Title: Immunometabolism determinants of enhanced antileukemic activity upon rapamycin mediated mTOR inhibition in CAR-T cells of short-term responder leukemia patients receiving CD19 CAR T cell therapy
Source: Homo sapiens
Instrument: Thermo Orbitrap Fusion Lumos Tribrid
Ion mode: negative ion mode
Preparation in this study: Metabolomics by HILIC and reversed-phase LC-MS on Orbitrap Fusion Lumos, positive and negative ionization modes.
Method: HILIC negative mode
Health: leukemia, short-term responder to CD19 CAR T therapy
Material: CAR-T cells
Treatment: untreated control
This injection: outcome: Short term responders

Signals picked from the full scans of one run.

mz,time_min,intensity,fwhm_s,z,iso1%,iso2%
133.051,7.04,5.9e4,110,-,-,-
255.087,7.05,4.7e4,100,-,-,-
125.036,7.05,4.3e4,91,-,-,-
111.031,7.06,5.5e4,95,-,-,-
97.030,7.07,8.1e4,54,-,-,-
214.833,7.07,4.2e4,39,-,-,-
305.987,7.08,5.2e4,83,-,-,-
121.014,7.09,5.3e4,88,-,-,-
160.937,7.10,6.3e4,18,-,-,-
116.934,7.13,1.3e5,25,-,-,-
197.093,7.13,6.5e4,96,-,-,-
87.011,7.13,6.1e4,3,-,-,-
114.936,7.15,2.8e5,163,-,-,-
71.014,7.16,1.1e5,48,-,-,-
88.012,7.17,1.3e5,79,-,-,-
156.991,7.19,1.4e5,110,-,-,-
147.030,7.19,4.4e4,40,-,-,-
213.017,7.20,3.2e5,59,-,-,-
141.019,7.20,3.2e5,14,1,16,-
761.583,7.20,2.6e5,26,1,49,19
95.014,7.20,5.7e4,52,-,-,-
111.009,7.23,1.1e5,55,-,-,-
177.040,7.24,4.0e5,51,-,-,-
112.990,7.24,7.1e4,14,-,-,-
764.557,7.24,4.6e4,28,-,-,-
267.934,7.28,7.2e4,23,-,-,-
223.954,7.29,2.7e5,21,-,-,-
225.951,7.29,1.6e5,18,1,15,69
217.960,7.29,1.1e5,25,-,-,-
206.939,7.29,4.3e4,14,-,-,-
222.953,7.29,4.1e4,36,-,-,-
113.024,7.30,1.9e5,60,-,-,-
235.979,7.30,6.1e4,27,-,-,-
292.992,7.30,5.5e4,23,-,-,-
160.033,7.30,5.0e4,48,-,-,-
249.978,7.30,4.8e4,27,-,-,-
201.026,7.31,2.8e5,30,1,23,15
291.033,7.31,1.2e5,43,-,-,-
239.970,7.31,1.1e5,40,-,-,-
278.933,7.31,9.3e4,20,-,-,-
243.944,7.31,4.8e4,18,-,-,-
242.966,7.32,4.1e5,27,1,18,66
280.932,7.32,5.3e4,21,-,-,-
218.922,7.32,4.6e4,27,-,-,-
240.036,7.33,2.2e5,47,-,-,-
232.975,7.33,7.8e4,33,-,-,-
238.969,7.33,5.5e4,31,-,-,-
235.974,7.33,4.3e4,33,-,-,-
276.936,7.34,1.2e5,27,-,-,-
231.979,7.34,6.0e4,35,-,-,-
175.981,7.34,4.9e4,49,-,-,-
236.971,7.37,3.8e5,32,-,-,-
112.990,7.37,7.9e4,17,-,-,-
288.010,7.37,5.0e4,19,-,-,-
276.066,7.37,5.0e4,13,-,-,-
174.829,7.39,5.0e4,40,-,-,-
216.925,7.39,4.8e4,22,-,-,-
220.996,7.41,4.2e4,38,-,-,-
195.855,7.41,2.2e5,34,-,-,-
170.833,7.41,2.1e5,41,-,-,-
219.978,7.41,1.6e5,39,-,-,-
168.836,7.41,1.4e5,40,-,-,-
199.850,7.41,1.3e5,35,-,-,-
262.087,7.41,7.9e4,19,-,-,-
114.921,7.41,4.4e4,5,-,-,-
543.054,7.41,4.3e4,49,-,-,-
219.956,7.41,4.3e4,21,-,-,-
298.042,7.41,4.1e4,35,-,-,-
197.852,7.42,2.6e5,35,-,-,-
299.006,7.42,6.3e4,39,-,-,-
222.874,7.42,4.5e4,17,-,-,-
225.927,7.43,5.9e4,34,-,-,-
243.899,7.45,1.8e5,34,-,-,-
201.848,7.45,5.8e4,31,-,-,-
237.950,7.46,7.6e4,43,-,-,-
216.880,7.46,4.7e4,37,-,-,-
143.046,7.47,6.2e4,48,-,-,-
124.984,7.49,9.3e4,43,-,-,-
112.990,7.49,7.4e4,34,-,-,-
236.078,7.49,5.2e4,45,-,-,-
87.011,7.49,4.4e4,10,-,-,-
290.140,7.49,4.3e4,35,-,-,-
112.990,7.50,6.6e4,31,-,-,-
235.076,7.52,4.6e4,25,-,-,-
192.959,7.53,6.0e4,44,-,-,-
116.934,7.54,8.6e4,32,-,-,-
118.918,7.54,5.0e4,58,-,-,-
245.895,7.55,7.9e4,33,-,-,-
226.979,7.55,5.3e4,50,-,-,-
172.831,7.57,1.2e5,41,-,-,-
161.914,7.57,1.1e5,87,-,-,-
757.552,7.57,5.5e4,13,1,48,-
182.013,7.58,4.6e4,15,-,-,-
114.920,7.61,4.1e4,5,-,-,-
498.290,7.62,5.5e4,11,-,-,-
288.102,7.65,1.1e5,14,-,-,-
723.499,7.65,6.3e4,23,1,45,-
242.014,7.65,4.3e4,7,-,-,-
114.031,7.65,1.2e5,7,-,-,-
97.004,7.65,1.1e5,7,-,-,-
497.168,7.65,4.1e4,36,-,-,-
239.040,7.66,7.6e4,6,-,-,-
220.032,7.66,5.2e4,6,-,-,-
118.927,7.72,4.8e4,6,-,-,-
288.013,7.75,5.3e4,34,-,-,-
194.906,7.75,7.4e4,42,-,-,-
278.001,7.75,4.2e4,28,-,-,-
313.931,7.77,5.0e4,27,-,-,-
235.954,7.81,1.5e5,28,-,-,-
210.931,7.81,7.9e4,41,-,-,-
114.921,7.81,4.3e4,13,-,-,-
272.883,7.85,5.5e4,22,-,-,-
208.935,7.86,1.2e5,29,-,-,-
169.834,7.90,4.5e4,58,-,-,-
114.921,7.90,4.1e4,8,-,-,-
556.304,7.91,5.9e4,4,-,-,-
552.273,7.94,1.1e5,4,1,38,-
528.273,7.95,3.1e5,4,1,28,-
554.289,7.95,8.8e4,4,1,32,-
207.086,7.97,2.2e5,5,1,12,-
764.602,7.98,5.2e4,4,-,-,-
151.026,8.02,3.4e5,5,1,6,-
193.070,8.04,3.6e5,5,1,9,-
789.614,8.04,8.3e4,4,1,46,-
775.598,8.04,5.3e4,4,1,52,-
687.545,8.05,1.6e5,4,1,42,12
764.557,8.05,1.3e5,5,1,52,-
273.979,8.05,9.3e4,11,-,-,-
737.538,8.06,8.4e4,5,1,44,35
759.567,8.06,6.3e4,4,1,48,-
747.567,8.07,5.9e4,4,1,36,-
733.552,8.09,9.1e4,4,1,42,-
497.168,8.12,1.1e5,5,1,32,-
248.080,8.12,1.0e5,4,2,28,-
116.934,8.12,6.4e4,12,-,-,-
243.899,8.12,6.1e4,16,-,-,-
555.221,8.12,4.2e4,4,-,-,-
124.984,8.15,5.2e4,22,-,-,-
119.947,8.16,7.9e4,22,-,-,-
112.990,8.16,4.2e4,36,-,-,-
146.966,8.17,4.0e5,22,-,-,-
425.124,8.17,5.2e4,72,-,-,-
219.978,8.18,8.0e4,23,-,-,-
199.850,8.18,5.9e4,21,-,-,-
492.347,8.18,4.1e4,4,-,-,-
195.855,8.19,9.4e4,21,-,-,-
225.927,8.19,5.0e4,14,-,-,-
197.852,8.22,1.2e5,21,-,-,-
286.951,8.22,4.2e4,22,-,-,-
209.969,8.22,6.8e4,8,-,-,-
192.959,8.24,5.2e4,23,-,-,-
79.957,8.25,1.1e5,10,-,-,-
256.961,8.26,6.6e4,23,-,-,-
260.071,8.27,2.1e5,31,-,-,-
508.341,8.27,5.6e4,3,1,29,-
582.378,8.28,2.2e5,3,1,30,-
585.353,8.28,5.3e4,3,-,-,-
580.363,8.29,4.1e4,4,-,-,-
554.347,8.33,1.4e5,3,1,32,-
480.310,8.33,5.5e4,4,-,-,-
198.990,8.33,4.6e4,24,-,-,-
166.018,8.35,3.5e5,5,1,6,5
151.061,8.35,1.2e5,8,-,-,-
116.934,8.35,6.1e4,8,-,-,-
254.961,8.35,4.8e4,22,-,-,-
313.931,8.36,2.1e5,20,-,-,-
299.006,8.36,5.3e4,23,-,-,-
156.998,8.37,1.1e5,22,-,-,-
500.279,8.37,8.3e4,5,1,35,-
262.087,8.38,8.8e4,11,-,-,-
232.979,8.38,7.0e4,20,-,-,-
292.891,8.38,5.7e4,20,-,-,-
272.883,8.39,2.5e5,18,-,-,-
96.976,8.39,1.8e5,24,-,-,-
161.914,8.39,1.0e5,28,-,-,-
237.950,8.39,9.5e4,23,-,-,-
174.954,8.39,9.5e4,23,-,-,-
173.957,8.39,5.4e4,21,-,-,-
116.972,8.39,4.8e4,23,-,-,-
336.899,8.39,4.7e4,21,-,-,-
201.906,8.39,4.5e4,21,-,-,-
127.001,8.40,6.3e4,27,-,-,-
315.928,8.40,4.5e4,21,-,-,-
196.994,8.41,1.8e5,142,-,-,-
236.953,8.41,1.4e5,18,-,-,-
278.001,8.41,1.2e5,22,-,-,-
154.947,8.41,1.1e5,23,-,-,-
98.972,8.41,7.3e4,22,-,-,-
314.930,8.41,7.9e4,20,-,-,-
250.982,8.41,6.1e4,24,-,-,-
273.883,8.41,5.5e4,18,-,-,-
234.921,8.42,4.4e4,23,-,-,-
235.954,8.43,3.7e5,22,-,-,-
208.935,8.43,3.5e5,25,-,-,-
232.925,8.43,2.2e5,22,-,-,-
286.912,8.43,1.4e5,21,-,-,-
288.909,8.43,6.7e4,22,-,-,-
210.931,8.44,1.8e5,27,-,-,-
144.923,8.44,5.2e4,19,-,-,-
350.861,8.44,4.3e4,17,-,-,-
178.051,8.45,1.4e5,4,-,-,-
100.934,8.46,1.3e5,20,-,-,-
115.921,8.47,6.7e4,22,-,-,-
255.047,8.48,4.8e4,11,-,-,-
480.310,8.48,4.4e4,5,-,-,-
114.921,8.48,4.1e4,8,-,-,-
287.979,8.50,6.9e4,8,-,-,-
190.054,8.51,1.6e5,4,-,-,-
222.135,8.51,7.0e4,4,-,-,-
290.969,8.52,2.8e5,6,-,-,-
759.520,8.52,2.4e5,5,1,49,15
349.077,8.52,1.3e5,3,-,-,-
341.966,8.52,1.1e5,5,1,19,-
118.927,8.52,6.7e4,31,-,-,-
535.155,8.52,5.2e4,2,-,-,-
352.051,8.52,4.1e4,3,-,-,-
330.069,8.53,1.9e5,4,1,12,-
325.032,8.53,1.2e5,3,-,-,-
123.902,8.54,3.6e5,34,-,-,-
788.546,8.54,1.3e5,4,1,48,13
213.880,8.54,8.6e4,7,-,-,-
194.906,8.55,3.7e5,3,-,-,-
236.953,8.55,1.7e5,3,-,-,-
397.080,8.55,1.1e5,2,-,-,-
119.947,8.55,1.0e5,3,-,-,-
268.071,8.55,9.0e4,5,-,-,-
193.816,8.55,8.8e4,2,-,-,-
171.832,8.55,8.4e4,6,-,-,-
137.987,8.55,6.9e4,10,-,-,-
399.077,8.55,6.5e4,2,-,-,-
196.029,8.55,6.0e4,4,-,-,-
171.889,8.55,5.6e4,2,-,-,-
398.105,8.55,5.5e4,3,-,-,-
261.955,8.55,4.8e4,3,-,-,-
116.934,8.55,4.6e4,4,-,-,-
292.061,8.55,4.5e4,78,-,-,-
155.866,8.56,4.8e5,3,-,-,-
168.836,8.56,3.5e5,3,-,-,-
239.905,8.56,3.0e5,4,1,7,69
172.831,8.56,2.9e5,3,-,-,-
213.017,8.56,2.9e5,3,-,-,-
225.026,8.56,2.6e5,3,-,-,-
164.839,8.56,2.4e5,3,-,-,-
162.842,8.56,2.2e5,3,-,-,-
169.834,8.56,1.9e5,5,-,-,-
167.837,8.56,1.7e5,4,-,-,-
275.036,8.56,1.6e5,3,-,-,-
201.802,8.56,1.5e5,3,-,-,-
174.829,8.56,1.2e5,3,-,-,-
195.045,8.56,1.2e5,3,-,-,-
329.153,8.56,1.1e5,3,1,17,26
191.020,8.56,1.0e5,4,-,-,-
228.028,8.56,9.9e4,4,-,-,-
371.105,8.56,9.8e4,3,-,-,-
138.890,8.56,9.8e4,3,-,-,-
198.017,8.56,9.8e4,3,-,-,-
215.861,8.56,8.7e4,2,-,-,-
211.001,8.56,8.7e4,5,-,-,-
175.001,8.56,8.7e4,6,-,-,-
154.869,8.56,8.2e4,3,-,-,-
172.843,8.56,8.0e4,3,-,-,-
227.023,8.56,7.7e4,3,-,-,-
245.103,8.56,7.6e4,53,-,-,-
174.840,8.56,7.4e4,2,-,-,-
217.858,8.56,7.2e4,2,-,-,-
176.039,8.56,7.2e4,3,-,-,-
157.863,8.56,7.0e4,3,-,-,-
277.033,8.56,6.2e4,2,-,-,-
276.978,8.56,6.1e4,2,-,-,-
219.855,8.56,5.0e4,3,-,-,-
156.866,8.56,5.0e4,4,-,-,-
176.826,8.56,4.5e4,3,-,-,-
179.841,8.56,4.4e4,2,-,-,-
300.068,8.56,4.4e4,3,-,-,-
231.028,8.56,4.1e4,3,-,-,-
224.068,8.56,4.1e4,5,-,-,-
128.999,8.57,3.6e5,2,-,-,-
144.870,8.57,2.9e5,3,-,-,-
146.867,8.57,2.7e5,3,-,-,-
160.936,8.57,2.4e5,8,-,-,-
130.996,8.57,2.2e5,3,-,-,-
261.892,8.57,1.7e5,4,-,-,-
108.902,8.57,1.2e5,3,-,-,-
166.836,8.57,1.0e5,3,-,-,-
148.864,8.57,9.7e4,2,-,-,-
96.922,8.57,9.2e4,3,-,-,-
297.869,8.57,7.5e4,3,-,-,-
256.822,8.57,7.0e4,4,-,-,-
110.899,8.57,6.8e4,3,-,-,-
258.819,8.57,6.6e4,4,-,-,-
299.866,8.57,6.0e4,3,-,-,-
259.816,8.58,3.5e5,4,-,-,-
96.970,8.58,2.3e5,4,-,-,-
116.010,8.58,1.4e5,10,-,-,-
219.845,8.58,1.1e5,6,-,-,-
78.959,8.58,8.7e4,4,-,-,-
116.004,8.58,8.6e4,3,-,-,-
221.842,8.58,7.1e4,4,-,-,-
253.827,8.58,6.4e4,4,-,-,-
261.813,8.58,4.1e4,4,-,-,-
210.931,8.59,1.0e5,4,-,-,-
130.957,8.62,1.0e5,8,-,-,-
87.973,8.65,2.3e5,6,-,-,-
174.964,8.65,6.8e4,12,-,-,-
198.954,8.65,6.5e4,9,-,-,-
142.973,8.67,2.0e5,11,-,-,-
89.970,8.67,1.7e5,11,-,-,-
92.928,8.67,6.9e4,3,-,-,-
197.973,8.67,6.0e4,10,-,-,-
72.943,8.68,5.0e5,14,-,-,-
87.973,8.68,2.5e5,5,-,-,-
140.976,8.68,2.1e5,11,-,-,-
195.976,8.68,1.3e5,9,-,-,-
193.979,8.68,1.0e5,9,-,-,-
123.949,8.68,7.8e4,11,-,-,-
125.946,8.68,7.7e4,11,-,-,-
106.923,8.68,4.8e4,11,-,-,-
74.940,8.69,1.1e5,13,-,-,-
108.920,8.69,5.4e4,10,-,-,-
132.868,8.70,3.3e5,12,-,-,-
134.866,8.70,2.9e5,9,-,-,-
136.863,8.70,1.0e5,13,-,-,-
144.970,8.70,6.8e4,11,-,-,-
130.957,8.71,9.3e4,11,-,-,-
121.044,8.71,9.0e4,74,-,-,-
114.921,8.72,1.2e5,21,-,-,-
139.897,8.73,1.3e5,24,-,-,-
141.895,8.73,6.7e4,21,-,-,-
210.931,8.74,1.0e5,3,-,-,-
152.117,8.74,7.1e4,3,-,-,-
160.842,8.75,4.1e5,17,-,-,-
162.839,8.75,3.7e5,15,-,-,-
219.845,8.75,1.0e5,12,-,-,-
164.836,8.75,9.6e4,14,-,-,-
221.842,8.75,7.5e4,4,-,-,-
116.010,8.75,2.0e5,15,-,-,-
116.004,8.75,6.2e4,4,-,-,-
132.946,8.75,5.6e4,4,-,-,-
118.001,8.75,4.1e4,4,-,-,-
132.993,8.75,4.1e4,7,-,-,-
96.970,8.76,3.1e5,9,-,-,-
160.936,8.76,3.1e5,10,-,-,-
130.996,8.76,2.7e5,10,-,-,-
78.959,8.76,1.3e5,4,-,-,-
174.046,8.76,1.1e5,4,-,-,-
176.043,8.76,7.3e4,4,-,-,-
128.999,8.77,4.2e5,11,-,-,-
112.923,8.77,3.0e5,16,-,-,-
148.864,8.77,1.5e5,8,-,-,-
267.074,8.77,9.6e4,6,-,-,-
325.184,8.77,7.4e4,66,-,-,-
128.892,8.77,6.2e4,10,-,-,-
134.902,8.77,5.5e4,10,-,-,-
137.892,8.78,4.9e5,9,1,6,-
201.802,8.78,2.4e5,9,-,-,-
137.987,8.78,1.0e5,5,-,-,-
228.028,8.78,9.4e4,8,-,-,-
130.889,8.78,7.5e4,9,-,-,-
157.908,8.78,6.6e4,8,-,-,-
217.858,8.78,6.6e4,5,-,-,-
211.001,8.78,6.5e4,8,-,-,-
179.841,8.78,5.6e4,8,-,-,-
277.033,8.78,4.5e4,8,-,-,-
116.918,8.78,4.5e4,30,-,-,-
239.905,8.79,2.6e5,8,-,-,-
173.004,8.79,1.9e5,11,-,-,-
213.017,8.79,1.7e5,8,-,-,-
146.867,8.80,4.6e5,8,-,-,-
180.034,8.80,1.7e5,4,-,-,-
122.976,8.80,1.1e5,9,-,-,-
371.105,8.80,9.5e4,8,-,-,-
170.082,8.81,2.3e5,5,1,10,-
195.045,8.81,1.5e5,9,-,-,-
191.020,8.81,1.4e5,9,-,-,-
275.036,8.81,1.2e5,8,-,-,-
236.105,8.81,1.1e5,16,-,-,-
215.861,8.81,6.5e4,6,-,-,-
215.014,8.81,6.4e4,8,-,-,-
204.825,8.81,6.3e4,8,-,-,-
168.832,8.81,6.3e4,7,-,-,-
151.874,8.81,5.7e4,10,-,-,-
219.855,8.81,4.9e4,9,-,-,-
181.838,8.81,4.7e4,8,-,-,-
398.105,8.81,4.2e4,10,-,-,-
144.870,8.82,4.7e5,8,-,-,-
293.176,8.82,4.6e5,19,1,19,-
170.833,8.82,4.6e5,8,-,-,-
164.839,8.82,3.8e5,7,-,-,-
162.842,8.82,3.6e5,7,-,-,-
172.831,8.82,2.8e5,8,-,-,-
260.071,8.82,2.1e5,8,1,11,-
108.902,8.82,2.1e5,9,-,-,-
166.836,8.82,1.9e5,7,-,-,-
241.903,8.82,1.9e5,8,-,-,-
172.842,8.82,1.7e5,8,-,-,-
174.840,8.82,1.6e5,8,-,-,-
182.930,8.82,1.6e5,8,1,14,42
96.922,8.82,1.6e5,8,-,-,-
110.899,8.82,1.5e5,8,-,-,-
174.829,8.82,1.2e5,6,-,-,-
